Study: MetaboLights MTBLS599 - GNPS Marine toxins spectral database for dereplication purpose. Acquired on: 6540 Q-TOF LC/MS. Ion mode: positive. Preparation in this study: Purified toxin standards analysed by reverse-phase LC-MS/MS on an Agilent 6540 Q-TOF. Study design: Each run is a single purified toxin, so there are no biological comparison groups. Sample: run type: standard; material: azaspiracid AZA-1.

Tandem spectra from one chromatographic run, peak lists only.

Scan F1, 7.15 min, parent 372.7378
        Peak m/z    Rel. Int. [%]
         62.9286               33
         67.0534               40
         69.0691               38
         70.0647               23
         71.0486               22
         71.0846               50
         73.0279               22
         81.0687               33
         85.1004               27
         89.0589              100
         95.0843               34
        133.0854               21
        283.2617               49
        311.2922               32

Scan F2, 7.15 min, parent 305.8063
        Peak m/z    Rel. Int. [%]
         62.9221               27
         67.0472               34
         69.0625               38
         71.0415               29
         71.0777               46
         81.0609               37
         83.0765               25
         85.0923               24
         87.0346               24
         89.0500              100
         91.0447               22
         95.0749               30
        109.0895               22
        283.2334               48

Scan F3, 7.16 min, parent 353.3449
        Peak m/z    Rel. Int. [%]
         62.9284               34
         67.0536               37
         69.0691               38
         71.0851               53
         81.0688               41
         83.0848               23
         85.1004               22
         89.0588              100
         91.0533               21
         95.0843               40
        109.1005               21
        133.0867               26
        283.2615               38
        311.2932               28

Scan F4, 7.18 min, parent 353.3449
        Peak m/z    Rel. Int. [%]
         62.9283               36
         67.0536               42
         69.0693               45
         71.0483               28
         71.0849               58
         73.0277               26
         81.0689               39
         83.0847               32
         89.0591              100
         91.0535               25
         95.0847               48
        109.1002               29
        283.2609               41
        311.2915               31

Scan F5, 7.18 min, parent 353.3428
        Peak m/z    Rel. Int. [%]
         62.9283               38
         67.0534               51
         69.0695               48
         71.0848               66
         79.0536               29
         81.0689               46
         83.0849               32
         85.1000               26
         87.0431               27
         89.0590              100
         95.0844               53
        109.1003               31
        283.2616               46
        311.2929               31

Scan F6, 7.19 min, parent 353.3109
        Peak m/z    Rel. Int. [%]
         67.0471               51
         69.0625               43
         71.0416               27
         71.0781               62
         73.0210               27
         81.0611               47
         83.0767               32
         85.0925               29
         89.0504              100
         91.0452               30
         95.0756               47
        109.0902               34
        283.2345               47
        311.2635               29

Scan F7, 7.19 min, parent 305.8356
        Peak m/z    Rel. Int. [%]
         62.9284               35
         67.0536               59
         69.0690               44
         71.0486               29
         71.0849               69
         79.0539               31
         81.0692               54
         83.0852               36
         89.0588              100
         91.0534               30
         93.0688               30
         95.0845               58
        109.1001               46
        283.2621               46

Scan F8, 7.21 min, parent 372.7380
        Peak m/z    Rel. Int. [%]
         62.9287               26
         67.0538               41
         69.0692               48
         70.0645               23
         71.0489               23
         71.0852               53
         81.0690               46
         83.0848               32
         85.1001               23
         89.0589              100
         91.0534               26
         95.0847               41
        109.0999               33
        283.2620               38

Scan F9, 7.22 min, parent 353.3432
        Peak m/z    Rel. Int. [%]
         62.9284               39
         67.0536               49
         69.0693               47
         71.0487               28
         71.0850               55
         77.0381               25
         81.0690               47
         83.0846               37
         89.0589              100
         91.0533               30
         95.0840               52
        109.0997               39
        283.2610               39
        311.2921               31

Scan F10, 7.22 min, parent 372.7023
        Peak m/z    Rel. Int. [%]
         62.9221               35
         67.0469               47
         69.0627               43
         71.0414               22
         71.0781               57
         73.0209               23
         77.0307               23
         81.0611               39
         83.0765               32
         89.0504              100
         95.0752               44
        109.0897               26
        283.2339               39
        311.2626               28

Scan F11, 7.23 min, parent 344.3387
        Peak m/z    Rel. Int. [%]
         62.9285               33
         67.0537               37
         69.0694               34
         70.0645               24
         71.0849               47
         77.0384               27
         81.0689               37
         83.0849               27
         85.1001               31
         89.0589              100
         95.0847               38
        109.1001               34
        283.2610               36
        311.2927               25

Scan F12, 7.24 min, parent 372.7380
        Peak m/z    Rel. Int. [%]
         62.9280               33
         67.0537               38
         69.0691               36
         70.0645               25
         71.0850               41
         77.0379               27
         81.0691               41
         83.0848               25
         85.1006               27
         89.0590              100
         95.0848               37
        109.0999               27
        283.2620               38
        311.2928               25

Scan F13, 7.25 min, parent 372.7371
        Peak m/z    Rel. Int. [%]
         62.9284               36
         67.0534               36
         69.0689               31
         70.0656               20
         71.0847               45
         77.0380               21
         79.0537               19
         81.0690               24
         89.0591              100
         91.0533               22
         95.0845               30
        133.0846               21
        283.2620               31
        311.2932               24

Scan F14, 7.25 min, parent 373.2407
        Peak m/z    Rel. Int. [%]
         62.9283               31
         67.0533               26
         69.0695               44
         70.0648               30
         71.0847               45
         81.0689               34
         83.0848               27
         85.1005               28
         87.0434               27
         89.0589              100
         95.0847               41
        109.1001               25
        133.0847               24
        283.2615               42

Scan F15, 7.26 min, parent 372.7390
        Peak m/z    Rel. Int. [%]
         62.9286               33
         67.0534               28
         69.0695               36
         70.0648               31
         71.0851               55
         77.0380               26
         81.0692               41
         83.0848               28
         87.0434               25
         89.0589              100
         95.0845               35
        133.0858               26
        283.2621               47
        311.2931               25

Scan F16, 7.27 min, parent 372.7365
        Peak m/z    Rel. Int. [%]
         62.9282               39
         64.9261               21
         67.0533               32
         69.0695               43
         70.0646               25
         71.0849               51
         81.0687               36
         83.0848               24
         85.1004               23
         87.0432               24
         89.0589              100
         95.0843               36
        283.2619               47
        311.2925               23

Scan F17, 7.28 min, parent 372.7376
        Peak m/z    Rel. Int. [%]
         62.9282               34
         67.0537               33
         69.0694               42
         70.0648               24
         71.0482               21
         71.0851               59
         73.0278               23
         81.0692               30
         85.1001               26
         87.0435               25
         89.0590              100
         95.0848               34
        283.2611               34
        309.2771               20

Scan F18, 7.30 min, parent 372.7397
        Peak m/z    Rel. Int. [%]
         62.9283               41
         67.0535               39
         69.0692               44
         70.0646               23
         71.0850               56
         81.0686               37
         83.0851               25
         85.1002               28
         87.0434               23
         89.0589              100
         95.0844               33
        283.2619               48
        309.2769               25
        311.2924               27

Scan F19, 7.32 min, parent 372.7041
        Peak m/z    Rel. Int. [%]
         62.9227               36
         67.0474               37
         69.0629               37
         71.0782               53
         81.0615               31
         83.0770               27
         87.0353               25
         89.0508              100
         95.0758               40
        109.0903               27
        133.0730               27
        283.2359               40
        309.2488               26
        311.2645               30

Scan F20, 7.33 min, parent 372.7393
        Peak m/z    Rel. Int. [%]
         62.9283               35
         67.0536               37
         69.0692               31
         70.0648               22
         71.0851               50
         77.0379               25
         81.0691               33
         83.0845               26
         87.0428               23
         89.0589              100
         95.0848               31
        109.0998               22
        283.2617               33
        311.2919               24

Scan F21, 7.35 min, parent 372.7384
        Peak m/z    Rel. Int. [%]
         62.9285               34
         67.0534               35
         69.0692               34
         71.0848               47
         81.0692               33
         83.0851               22
         85.1002               22
         87.0434               23
         89.0588              100
         91.0533               20
         95.0850               32
        109.0998               22
        283.2610               37
        311.2933               22

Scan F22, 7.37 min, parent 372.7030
        Peak m/z    Rel. Int. [%]
         60.0744               27
         62.9221               41
         67.0471               31
         69.0627               33
         71.0782               50
         73.0208               22
         81.0611               35
         83.0766               22
         85.0924               23
         89.0506              100
         91.0455               23
         95.0755               29
        283.2350               35
        311.2628               26

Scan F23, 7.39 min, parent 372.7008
        Peak m/z    Rel. Int. [%]
         60.0743               24
         62.9221               34
         67.0472               35
         69.0624               31
         71.0779               50
         81.0606               29
         83.0765               26
         85.0920               21
         87.0350               24
         89.0500              100
         91.0447               21
         95.0755               31
        133.0720               27
        283.2339               26

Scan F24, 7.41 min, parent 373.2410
        Peak m/z    Rel. Int. [%]
         60.0800               21
         62.9284               29
         67.0535               31
         69.0692               27
         71.0484               21
         71.0851               49
         73.0279               21
         81.0692               30
         83.0847               22
         87.0434               21
         89.0590              100
         95.0844               27
        109.1003               21
        283.2618               29

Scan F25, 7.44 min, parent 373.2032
        Peak m/z    Rel. Int. [%]
         62.9220               34
         67.0468               32
         69.0629               39
         70.0585               22
         71.0778               41
         77.0306               22
         81.0609               27
         83.0768               24
         85.0916               26
         87.0348               23
         89.0503              100
         95.0753               35
        283.2336               32
        311.2615               25

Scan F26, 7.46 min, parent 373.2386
        Peak m/z    Rel. Int. [%]
         62.9284               38
         67.0534               40
         69.0695               37
         71.0489               21
         71.0847               52
         77.0376               22
         81.0689               35
         83.0846               24
         85.1009               28
         87.0438               23
         89.0587              100
         95.0844               33
        109.1003               23
        283.2615               31

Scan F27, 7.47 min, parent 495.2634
        Peak m/z    Rel. Int. [%]
         57.0687              100
         58.0639               80
         71.0867               23
         83.0845               26
         93.9837               19
        135.0284               28
        185.1329               18
        242.2821               50

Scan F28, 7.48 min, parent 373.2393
        Peak m/z    Rel. Int. [%]
         62.9283               28
         67.0537               39
         69.0692               33
         70.0645               28
         71.0850               61
         73.0274               24
         81.0692               36
         83.0851               24
         85.1001               25
         89.0590              100
         95.0846               35
        109.1003               28
        133.0859               24
        283.2612               33

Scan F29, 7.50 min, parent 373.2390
        Peak m/z    Rel. Int. [%]
         62.9285               34
         67.0537               47
         69.0693               49
         71.0849               60
         73.0275               26
         79.0539               24
         81.0692               38
         83.0848               28
         87.0434               29
         89.0591              100
         91.0536               24
         95.0846               39
        133.0849               28
        283.2611               32

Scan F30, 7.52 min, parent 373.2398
        Peak m/z    Rel. Int. [%]
         62.9284               40
         67.0535               43
         69.0694               40
         70.0648               25
         71.0850               55
         73.0276               25
         81.0691               39
         83.0845               28
         85.1003               25
         87.0432               28
         89.0588              100
         95.0848               43
        133.0854               28
        283.2614               32

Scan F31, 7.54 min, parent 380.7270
        Peak m/z    Rel. Int. [%]
         62.9282               37
         67.0536               36
         69.0690               39
         71.0848               46
         73.0276               21
         77.0377               22
         79.0535               24
         81.0693               33
         85.1004               26
         87.0431               25
         89.0590              100
         95.0845               39
        133.0853               29
        283.2617               27

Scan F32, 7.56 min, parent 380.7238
        Peak m/z    Rel. Int. [%]
         62.9286               31
         67.0536               28
         69.0691               25
         71.0852               37
         73.0280               19
         81.0691               30
         83.0845               22
         85.1006               21
         87.0434               18
         89.0590              100
         95.0846               34
        109.0999               16
        133.0856               21
        283.2622               24

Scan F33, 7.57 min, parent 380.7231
        Peak m/z    Rel. Int. [%]
         62.9285               41
         67.0533               29
         69.0694               34
         71.0849               51
         73.0278               26
         77.0382               20
         81.0690               29
         83.0848               24
         85.1006               22
         89.0591              100
         95.0847               33
        109.1000               23
        133.0852               28
        283.2616               32

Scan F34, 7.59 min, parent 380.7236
        Peak m/z    Rel. Int. [%]
         62.9283               35
         67.0535               35
         69.0692               30
         71.0851               52
         73.0280               22
         81.0696               28
         83.0848               26
         85.0998               21
         87.0438               21
         89.0589              100
         95.0846               30
        133.0859               25
        283.2619               26
        311.2920               21

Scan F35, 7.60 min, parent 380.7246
        Peak m/z    Rel. Int. [%]
         62.9283               32
         67.0535               28
         69.0691               31
         70.0643               20
         71.0850               46
         73.0276               27
         81.0692               22
         83.0846               20
         85.1003               18
         87.0432               21
         89.0590              100
         95.0845               33
        133.0860               25
        283.2612               23

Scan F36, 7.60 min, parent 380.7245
        Peak m/z    Rel. Int. [%]
         62.9285               31
         67.0535               25
         69.0693               26
         71.0487               20
         71.0848               43
         73.0282               28
         81.0692               30
         83.0847               20
         85.1005               20
         89.0592              100
         95.0845               30
        109.1008               20
        133.0850               32
        283.2620               27

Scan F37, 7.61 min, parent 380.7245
        Peak m/z    Rel. Int. [%]
         62.9282               35
         67.0536               29
         69.0691               32
         71.0850               45
         73.0278               21
         81.0690               28
         83.0850               21
         85.1000               21
         87.0433               20
         89.0590              100
         95.0845               24
        133.0855               20
        283.2614               24
        311.2926               19

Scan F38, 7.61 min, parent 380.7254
        Peak m/z    Rel. Int. [%]
         62.9282               37
         67.0533               32
         69.0693               30
         70.0647               23
         71.0847               50
         73.0279               23
         81.0688               27
         85.1006               23
         87.0437               22
         89.0587              100
         91.0538               19
         95.0844               27
        133.0854               25
        283.2618               33

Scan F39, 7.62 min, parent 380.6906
        Peak m/z    Rel. Int. [%]
         62.9226               36
         67.0476               25
         69.0627               30
         70.0580               22
         71.0787               47
         77.0310               22
         81.0615               29
         83.0774               26
         85.0928               23
         87.0353               21
         89.0509              100
         95.0759               30
        133.0730               25
        283.2361               28

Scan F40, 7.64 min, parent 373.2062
        Peak m/z    Rel. Int. [%]
         62.9227               38
         67.0474               32
         69.0630               34
         71.0782               33
         77.0310               21
         81.0614               26
         83.0770               20
         85.0923               24
         87.0353               20
         89.0509              100
         95.0759               31
        109.0910               20
        133.0734               25
        283.2362               27

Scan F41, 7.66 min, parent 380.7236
        Peak m/z    Rel. Int. [%]
         62.9284               32
         67.0534               34
         69.0688               32
         71.0848               48
         73.0275               21
         81.0690               30
         83.0843               25
         85.1007               22
         87.0435               19
         89.0590              100
         95.0844               28
        109.1000               24
        133.0859               26
        283.2630               29

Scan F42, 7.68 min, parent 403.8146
        Peak m/z    Rel. Int. [%]
         67.0535               44
         69.0691               43
         71.0483               30
         71.0849               63
         81.0692               49
         83.0849               35
         85.1005               25
         89.0592               80
         95.0845               49
        109.1004               28
        133.0862               24
        327.0757               23
        383.1385              100
        384.1415               26

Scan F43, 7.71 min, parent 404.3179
        Peak m/z    Rel. Int. [%]
         67.0534               39
         69.0690               37
         71.0485               30
         71.0849               52
         81.0691               41
         83.0850               36
         85.1005               33
         89.0589               85
         95.0846               46
         97.1003               25
        109.1002               34
        197.0796               28
        383.1390              100
        384.1421               24

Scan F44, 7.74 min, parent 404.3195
        Peak m/z    Rel. Int. [%]
         67.0536               35
         69.0692               32
         71.0482               20
         71.0850               54
         81.0693               39
         83.0848               29
         85.1005               24
         89.0587               62
         95.0846               35
        109.1004               24
        283.2615               17
        327.0758               22
        383.1385              100
        384.1429               20

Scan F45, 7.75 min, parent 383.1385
        Peak m/z    Rel. Int. [%]
         59.0488               79
        145.0976               57
        207.1158              100

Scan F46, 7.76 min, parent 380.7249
        Peak m/z    Rel. Int. [%]
         62.9282               26
         67.0536               41
         69.0689               32
         71.0485               26
         71.0851               49
         81.0692               38
         83.0848               27
         87.0431               25
         89.0590              100
         91.0535               23
         95.0847               43
        109.0997               30
        283.2617               24
        327.0759               25

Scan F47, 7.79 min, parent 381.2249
        Peak m/z    Rel. Int. [%]
         62.9281               32
         67.0535               33
         69.0693               33
         71.0848               45
         81.0688               28
         83.0852               27
         85.1004               22
         89.0590              100
         91.0536               20
         95.0847               30
        109.1006               21
        133.0858               23
        283.2617               29
        327.0755               23

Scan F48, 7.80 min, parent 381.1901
        Peak m/z    Rel. Int. [%]
         62.9227               39
         67.0472               34
         69.0626               35
         70.0591               23
         71.0417               25
         71.0782               48
         81.0615               29
         83.0770               30
         85.0925               24
         89.0504              100
         95.0756               40
        109.0895               23
        283.2345               25
        327.0444               24

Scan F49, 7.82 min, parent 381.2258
        Peak m/z    Rel. Int. [%]
         62.9282               40
         67.0534               31
         69.0694               34
         71.0850               60
         73.0278               24
         81.0686               33
         85.1006               27
         87.0432               24
         88.0748               22
         89.0590              100
         95.0847               35
        109.1000               29
        283.2619               29
        327.0755               23

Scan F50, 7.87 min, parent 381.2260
        Peak m/z    Rel. Int. [%]
         62.9281               50
         67.0536               38
         69.0695               34
         70.0646               26
         71.0485               24
         71.0848               55
         81.0690               32
         83.0846               26
         87.0432               24
         89.0588              100
         95.0845               35
        133.0854               27
        283.2621               33
        327.0764               30

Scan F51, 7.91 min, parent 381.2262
        Peak m/z    Rel. Int. [%]
         62.9282               40
         67.0535               35
         69.0695               40
         70.0645               23
         71.0848               47
         73.0280               24
         81.0690               34
         83.0848               24
         87.0427               23
         89.0587              100
         95.0845               38
        109.0997               22
        283.2616               29
        327.0762               27

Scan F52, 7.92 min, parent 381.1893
        Peak m/z    Rel. Int. [%]
         62.9223               42
         67.0472               40
         69.0627               38
         70.0588               29
         71.0783               58
         81.0617               32
         83.0768               29
         85.0924               24
         89.0506              100
         91.0448               25
         95.0753               32
        133.0730               22
        283.2347               27
        327.0452               24

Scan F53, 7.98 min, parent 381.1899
        Peak m/z    Rel. Int. [%]
         62.9224               52
         67.0473               38
         69.0625               32
         71.0780               54
         73.0203               21
         77.0306               22
         81.0616               32
         87.0350               23
         89.0503              100
         93.0601               21
         95.0756               34
        109.0898               22
        283.2351               33
        327.0454               30

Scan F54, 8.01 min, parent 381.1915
        Peak m/z    Rel. Int. [%]
         62.9226               46
         67.0471               32
         69.0631               44
         70.0580               26
         71.0785               60
         81.0616               31
         83.0771               36
         85.0926               28
         87.0352               27
         89.0509              100
         95.0761               42
        133.0743               25
        283.2362               27
        311.2650               27

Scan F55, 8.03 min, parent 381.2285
        Peak m/z    Rel. Int. [%]
         62.9283               49
         67.0537               42
         69.0693               39
         70.0652               28
         71.0481               26
         71.0849               49
         81.0693               43
         83.0848               24
         87.0434               28
         89.0590              100
         95.0845               38
        109.1004               26
        283.2618               28
        311.2932               25

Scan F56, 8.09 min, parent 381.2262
        Peak m/z    Rel. Int. [%]
         60.0439               64
         62.9284               50
         64.9263               23
         67.0533               41
         69.0692               32
         70.0641               28
         71.0851               43
         81.0693               32
         83.0843               27
         87.0433               24
         89.0591              100
         95.0846               32
        109.0996               23
        283.2617               29

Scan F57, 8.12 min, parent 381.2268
        Peak m/z    Rel. Int. [%]
         60.0440               40
         62.9285               45
         67.0532               44
         69.0692               39
         71.0482               25
         71.0848               51
         77.0379               26
         81.0689               37
         83.0844               30
         85.1000               25
         89.0592              100
         95.0848               47
        109.1009               26
        283.2617               28

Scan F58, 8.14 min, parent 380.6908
        Peak m/z    Rel. Int. [%]
         62.9227               50
         64.9209               23
         67.0475               38
         69.0630               36
         70.0582               24
         71.0426               22
         71.0786               48
         73.0208               24
         77.0309               23
         81.0619               36
         83.0773               26
         89.0509              100
         95.0761               38
        283.2360               26

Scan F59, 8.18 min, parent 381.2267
        Peak m/z    Rel. Int. [%]
         62.9283               48
         67.0534               32
         69.0692               29
         71.0850               44
         77.0379               22
         81.0689               43
         83.0849               23
         87.0433               28
         89.0590              100
         91.0535               24
         95.0845               30
        109.0997               22
        283.2620               24
        311.2922               26

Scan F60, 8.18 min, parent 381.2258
        Peak m/z    Rel. Int. [%]
         62.9281               58
         64.9264               24
         67.0533               35
         69.0696               33
         70.0647               30
         71.0482               27
         71.0846               49
         81.0689               41
         83.0848               33
         87.0434               25
         89.0590              100
         95.0851               34
        109.1001               24
        283.2620               24
